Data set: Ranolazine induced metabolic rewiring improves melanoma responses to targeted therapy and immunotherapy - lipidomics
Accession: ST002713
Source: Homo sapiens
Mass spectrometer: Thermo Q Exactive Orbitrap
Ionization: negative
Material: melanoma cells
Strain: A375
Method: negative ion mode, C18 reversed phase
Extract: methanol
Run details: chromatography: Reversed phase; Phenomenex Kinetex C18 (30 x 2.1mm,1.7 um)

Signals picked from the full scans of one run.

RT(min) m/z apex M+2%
0.29 269.1033 4.4e6 -
0.29 715.0393 2.2e6 -
0.29 403.0004 1.1e6 -
0.29 567.0066 9.3e5 -
0.29 485.0035 9.1e5 -
0.29 666.8674 9.0e5 -
0.29 797.0423 8.7e5 -
0.29 542.9622 8.5e5 -
0.29 460.9591 8.3e5 -
0.29 632.9527 7.9e5 -
0.29 624.9654 6.9e5 -
0.29 649.0097 6.8e5 -
0.29 378.9559 6.7e5 -
0.29 692.9949 6.4e5 -
0.29 600.9210 6.1e5 -
0.29 855.0011 5.3e5 -
0.29 373.0108 5.3e5 -
0.29 706.9687 5.3e5 -
0.29 329.1245 5.2e5 -
0.29 509.0220 5.1e5 -
0.29 772.9149 5.1e5 -
0.29 682.9238 5.1e5 -
0.29 478.8156 4.5e5 -
0.29 830.8740 4.4e5 -
0.29 402.9745 4.4e5 -
0.29 806.8300 4.0e5 -
0.29 879.0453 3.8e5 -
0.29 750.8688 3.8e5 -
0.29 610.9058 3.8e5 -
0.29 740.8829 3.4e5 -
0.29 537.0170 3.4e5 -
0.29 731.0134 3.3e5 -
0.29 692.9097 3.3e5 -
0.29 854.9180 3.1e5 -
0.29 788.9711 2.9e5 -
0.29 163.0603 2.9e5 -
0.29 544.9399 2.8e5 -
0.29 888.9151 2.7e5 -
0.29 866.7852 2.6e5 -
0.29 626.9652 2.6e5 -
0.29 660.7952 2.6e5 -
0.29 832.8728 2.6e5 -
0.29 948.7868 2.3e5 -
0.29 380.9529 2.3e5 -
0.29 684.8385 2.2e5 -
0.29 766.9254 2.2e5 -
0.29 602.8978 2.1e5 -
0.29 298.9238 2.1e5 -
0.29 890.8321 2.0e5 -
0.31 345.0158 9.3e5 -
0.31 427.0190 7.5e5 -
0.31 714.9560 5.8e5 -
0.31 320.9714 4.6e5 -
0.31 320.9973 4.5e5 -
0.31 455.0141 4.4e5 -
0.31 796.9597 3.6e5 -
0.31 263.0127 3.5e5 -
0.31 484.9776 3.2e5 -
0.31 296.9269 3.0e5 -
0.31 156.9899 2.7e5 -
0.31 706.8850 2.6e5 -
0.31 410.9877 2.5e5 -
0.31 127.0001 2.4e5 -
0.31 656.9973 2.3e5 -
0.34 411.0376 5.6e5 -
0.34 165.0272 5.5e5 -
0.34 291.0077 4.2e5 -
0.34 386.9430 3.5e5 -
0.34 329.0344 3.0e5 -
0.34 247.0312 2.7e5 -
0.36 189.0387 2.1e5 -
0.51 134.8936 7.0e5 -
0.51 136.8906 2.4e5 -
0.78 234.9757 1.0e6 -
0.78 158.9745 5.3e5 -
0.79 403.1400 1.0e6 4
0.80 393.1112 5.1e5 35
0.80 417.1555 4.8e7 4
0.80 457.0599 3.0e5 -
0.82 236.9712 4.0e5 -
0.83 217.0027 9.1e5 -
0.83 134.8935 4.5e5 -
1.19 235.9735 1.4e6 -
1.24 201.0250 3.2e5 -
1.28 223.0281 7.1e5 9
1.28 239.0596 2.9e5 11
1.42 232.9755 3.1e5 -
1.62 525.6657 4.3e5 -
1.65 265.1481 8.6e5 4
1.69 488.0656 8.9e6 36
1.69 297.1532 6.7e5 2
1.69 551.0614 6.7e5 39
1.69 648.0488 4.9e5 41
1.70 158.9746 4.7e5 -
1.78 309.1745 3.0e5 -
1.78 514.6733 2.7e5 -
1.82 353.2007 2.1e5 5
1.83 311.1690 2.1e6 5
1.92 269.2125 1.8e6 1
1.92 388.1558 1.2e6 4
1.93 293.1796 4.3e5 4
1.96 325.1846 2.5e6 5
2.01 343.1705 4.5e5 3
2.04 295.2281 4.8e5 -
2.04 199.1699 9.0e5 -
2.06 283.2283 3.7e5 -
2.07 158.9746 5.8e5 -
2.08 339.2002 1.5e6 5
2.09 299.2594 2.8e5 -
2.13 500.2789 3.2e5 -
2.14 431.3018 6.1e5 -
2.14 433.3179 2.1e5 -
2.15 225.1858 3.2e5 -
2.17 205.1594 3.1e5 -
2.19 297.2438 2.4e6 2
2.19 599.3211 6.1e5 8
2.19 213.1857 5.9e5 -
2.20 524.2997 3.4e5 -
2.21 158.9746 6.3e5 -
2.21 554.3469 5.8e5 6
2.23 473.2833 2.7e5 9
2.26 580.3627 3.5e5 7
2.26 331.2131 2.1e5 -
2.28 317.1972 3.0e5 -
2.29 478.2943 4.8e5 -
2.29 303.1816 3.9e5 -
2.30 361.2600 4.2e6 3
2.30 158.9746 1.0e6 -
2.30 239.2016 4.1e5 -
2.31 289.1660 3.6e5 -
2.32 275.1504 3.2e5 -
2.32 301.2176 5.0e5 -
2.33 261.1345 2.8e5 -
2.34 227.2015 5.8e6 1
2.34 436.2837 3.8e5 -
2.43 327.2333 1.1e6 2
2.43 253.2174 5.5e6 1
2.43 582.3783 3.0e5 7
2.45 463.3281 1.9e5 -
2.47 480.3099 7.5e5 4
2.47 241.2172 4.1e6 1
2.47 303.2332 3.8e6 2
2.49 243.8993 4.9e5 -
2.50 279.2330 2.1e6 -
2.50 381.3374 2.7e5 -
2.50 465.3046 1.1e6 -
2.50 146.9649 7.3e5 -
2.50 341.2700 2.9e5 -
2.51 571.4945 2.8e5 -
2.51 429.1073 2.5e5 -
2.52 557.4788 2.3e5 -
2.53 389.2910 1.7e8 4
2.53 365.2464 4.2e6 30
2.53 375.2754 2.5e6 3
2.53 329.2488 1.9e6 -
2.53 667.5334 1.1e6 12
2.53 659.5478 5.1e5 12
2.53 666.5364 2.6e5 -
2.53 265.1481 2.4e5 -
2.53 583.4944 2.4e5 -
2.53 173.0446 2.2e5 -
2.54 267.2330 1.2e6 -
2.54 362.2676 5.2e5 -
2.55 223.0280 8.0e5 -
2.55 239.0594 3.6e5 -
2.56 464.3150 4.0e5 -
2.57 141.0157 6.0e5 -
2.57 429.1951 5.5e5 -
2.59 146.9648 7.3e5 -
2.60 255.2328 9.6e7 1
2.60 585.5101 8.1e6 8
2.60 337.2362 1.9e6 -
2.60 533.4553 3.2e5 -
2.60 270.1654 2.5e5 -
2.60 903.4637 4.2e5 -
2.60 340.2104 2.6e5 -
2.61 305.2486 4.0e5 -
2.61 355.2854 2.7e5 -
2.61 323.2206 2.2e5 -
2.62 415.3067 1.2e6 -
2.64 158.9745 2.9e6 -
2.64 141.0158 5.6e5 -
2.64 159.9746 3.5e5 -
2.65 281.2486 1.3e7 2
2.65 611.5258 7.5e5 12
2.65 363.2522 3.3e5 -
2.65 399.0968 2.5e5 18
2.66 331.2645 1.2e6 -
2.66 455.1915 5.1e5 -
2.68 242.1761 3.1e5 -
2.69 243.8992 4.9e5 -
2.69 481.2469 2.6e5 -
2.69 599.5260 2.0e5 -
2.69 245.8945 1.9e5 -
2.70 269.2487 3.7e6 2
2.70 369.3013 4.3e5 -
2.70 423.3848 3.6e5 -
2.70 307.2643 3.0e5 -
2.70 435.2026 2.0e5 -
2.71 627.3539 2.0e5 -
2.72 357.2801 3.4e5 -
2.72 313.0788 3.3e5 -
2.73 613.5415 3.6e6 10
2.73 141.0158 5.4e5 -
2.73 627.5574 2.7e5 -
2.74 417.3223 1.5e8 4
2.74 393.2779 6.1e6 30
2.74 403.3067 3.1e6 4
2.74 723.5963 6.4e5 -
2.74 715.6103 4.4e5 -
2.74 639.5574 4.2e5 -
2.74 295.2643 3.1e5 -
2.74 420.2972 2.9e5 -
2.74 492.3470 2.3e5 -
2.76 457.2264 5.8e5 -
2.77 483.2230 3.5e5 -
2.80 865.5032 9.5e5 -
2.80 482.2544 5.8e5 -
2.80 383.3172 2.7e5 -
2.81 283.2643 4.8e7 2
2.81 641.5730 5.3e6 11
2.81 365.2674 1.4e6 -
2.81 368.2417 2.6e5 -
2.81 589.5182 2.2e5 -
2.81 201.9251 2.0e5 -
2.82 1354.7861 3.9e5 39
2.82 841.5030 3.1e5 -
2.83 867.5169 4.0e5 -
2.83 359.2957 3.3e5 -
2.83 1151.7065 9.4e5 23
2.83 855.5032 2.3e5 -
2.85 251.0596 5.7e5 -
2.85 309.2801 5.0e5 -
2.87 355.0892 2.6e5 18
2.88 658.3603 1.1e6 8
2.88 631.3412 4.9e5 33
2.88 641.3701 3.0e5 -
2.88 655.3856 7.3e6 11
2.88 881.5192 5.9e5 -
2.88 732.4829 5.5e5 -
2.88 807.5032 5.1e5 -
2.88 693.4722 4.1e5 -
2.88 869.5219 3.4e5 -
2.90 397.3323 4.0e5 -
2.90 819.5195 3.3e5 -
2.90 833.5191 2.4e6 -
2.90 857.5190 2.4e6 -
2.90 719.4875 1.7e6 -
2.90 297.2799 4.9e5 -
2.90 465.4313 3.7e5 -
2.90 806.4983 2.9e5 -
2.92 445.3535 4.8e6 5
2.92 389.3093 1.8e6 3
2.92 758.4983 1.2e6 -
2.92 907.5349 4.1e5 -
2.92 431.3379 2.0e5 -
2.93 883.5346 1.1e7 -
2.93 859.5339 2.1e6 -
2.93 832.5134 4.9e5 -
2.93 965.5384 1.9e5 -
2.94 745.5032 1.5e6 21
2.94 808.5134 8.2e5 -
2.94 1179.7374 3.7e5 29
2.94 821.5187 3.2e5 -
2.94 769.5035 2.5e5 -
2.95 158.9745 1.8e6 -
2.95 847.5344 7.9e5 -
2.95 784.5140 7.9e5 -
2.95 958.5179 6.2e5 -
2.95 820.5162 3.0e5 -
2.97 871.5346 1.3e6 22
2.97 733.5034 6.0e5 -
2.97 771.5187 5.5e5 -
2.98 134.8934 9.3e5 -
2.98 772.5157 7.2e5 -
2.98 734.5019 6.2e5 -
2.98 897.5504 6.2e5 -
2.98 822.5283 3.8e5 -
2.98 411.3481 3.4e5 -
2.98 136.8905 3.0e5 -
2.98 796.5153 2.1e5 -
2.98 645.4506 2.0e5 -
2.98 760.5139 6.9e6 -
2.98 733.5508 1.5e6 11
2.98 782.4978 2.8e5 -
2.98 671.4663 2.3e5 -
3.00 835.5342 3.9e6 -
3.00 311.2957 1.5e6 -
3.00 909.5503 1.1e6 -
3.00 721.5038 8.8e5 9
3.01 885.5501 3.5e7 16
3.01 747.5187 1.6e7 11
3.01 861.5502 4.5e6 -
3.01 834.5293 4.0e6 -
3.01 847.4439 1.3e6 18
3.01 985.4757 5.8e5 28
3.01 736.5141 5.3e5 10
3.01 967.5533 3.2e5 20
3.01 337.3113 1.9e5 -
3.01 1496.0449 1.9e5 -
3.02 683.4168 8.2e6 11
3.02 786.5295 6.1e6 -
3.02 810.5296 3.2e6 -
3.02 686.3913 7.6e5 -
3.02 669.4013 5.5e5 -
3.02 537.4891 2.6e5 -
3.02 707.4282 2.2e5 -
3.04 836.5441 5.4e6 -
3.04 773.5345 4.2e6 29
3.04 911.5657 2.5e6 -
3.04 759.5663 1.3e6 -
3.04 849.5497 5.5e5 -
3.04 873.4594 3.5e5 -
3.04 960.0272 3.2e5 -
3.04 824.5453 2.9e5 -
3.04 507.4783 5.7e5 -
3.04 425.3639 3.6e5 -
3.05 875.5657 2.0e5 -
3.06 762.5299 2.9e6 -
3.06 812.5447 1.9e6 -
3.06 564.3445 1.4e6 8
3.06 473.3851 1.4e6 -
3.06 747.5660 7.8e5 -
3.06 899.5654 3.4e5 -
3.06 800.5455 3.3e5 -
3.06 673.4818 3.2e5 -
3.07 750.5297 5.4e5 -
3.07 325.3113 3.9e5 -
3.07 1259.8007 2.1e5 -
3.08 863.5656 3.5e6 -
3.08 913.5814 1.3e6 -
3.08 1082.6850 3.2e5 22
3.09 788.5453 1.8e7 -
3.09 838.5607 4.6e6 -
3.09 223.0280 1.8e6 -
3.09 325.0786 1.4e6 -
3.09 239.0595 9.5e5 -
3.09 326.0779 2.8e5 -
3.09 224.0272 2.5e5 -
3.11 814.5611 3.5e6 -
3.11 775.5505 2.6e6 -
3.11 776.5488 2.2e6 -
3.11 889.5771 4.9e5 -
3.11 439.3794 2.0e5 -
3.12 761.5820 1.2e7 12
3.12 920.6323 9.2e5 19
3.12 687.5426 6.2e5 -
3.12 860.6103 5.6e5 14
3.12 826.5612 4.9e5 -
3.12 812.9707 3.9e5 -
3.12 1438.8797 2.3e5 44
3.13 764.5454 7.7e6 12
3.13 802.5613 2.2e6 -
3.13 1464.8953 6.7e5 -
3.13 1235.8006 5.7e5 -
3.13 761.9548 4.5e5 -
3.13 736.4916 3.8e5 -
3.13 915.5926 2.8e5 -
3.13 487.4009 2.1e5 -
3.13 876.5739 1.9e5 -
3.15 1261.8158 1.0e6 -
3.15 787.5975 7.7e5 -
3.15 852.5763 6.9e5 -
3.15 712.4929 2.7e5 -
3.15 767.5191 2.5e5 -
3.16 790.5608 2.0e7 -
3.16 864.5742 3.5e6 -
3.16 828.5767 1.0e6 -
3.16 339.3269 8.4e5 -
3.16 365.3425 3.3e5 -
3.16 872.5671 2.5e5 -
3.16 764.5987 2.2e5 -
3.17 134.8935 6.7e5 -
3.17 793.5353 5.9e5 -
3.17 579.5363 3.8e5 -
3.17 381.3740 3.1e5 -
3.17 255.1970 2.4e5 -
3.17 453.3952 2.3e5 -
3.17 441.1079 2.0e5 -
3.19 816.5768 1.9e7 -
3.19 840.5766 5.6e6 -
3.19 762.5069 3.1e6 -
3.19 778.5618 2.2e6 10
3.19 890.5923 1.3e6 -
3.19 688.4931 1.3e6 -
3.19 758.5797 8.9e5 -
3.19 549.5257 7.2e5 -
3.19 313.0787 5.5e5 -
3.19 819.5508 4.1e5 -
3.19 775.5977 3.9e5 -
3.19 750.5055 3.1e5 -
3.19 698.5576 2.2e5 -
3.19 339.2905 2.1e5 -
3.19 726.5088 2.1e5 -
3.19 136.8905 2.1e5 -
3.21 842.5917 1.0e7 -
3.21 866.5922 8.4e6 -
3.21 804.5769 6.9e6 -
3.21 714.5086 4.0e6 -
3.21 738.5089 3.2e6 -
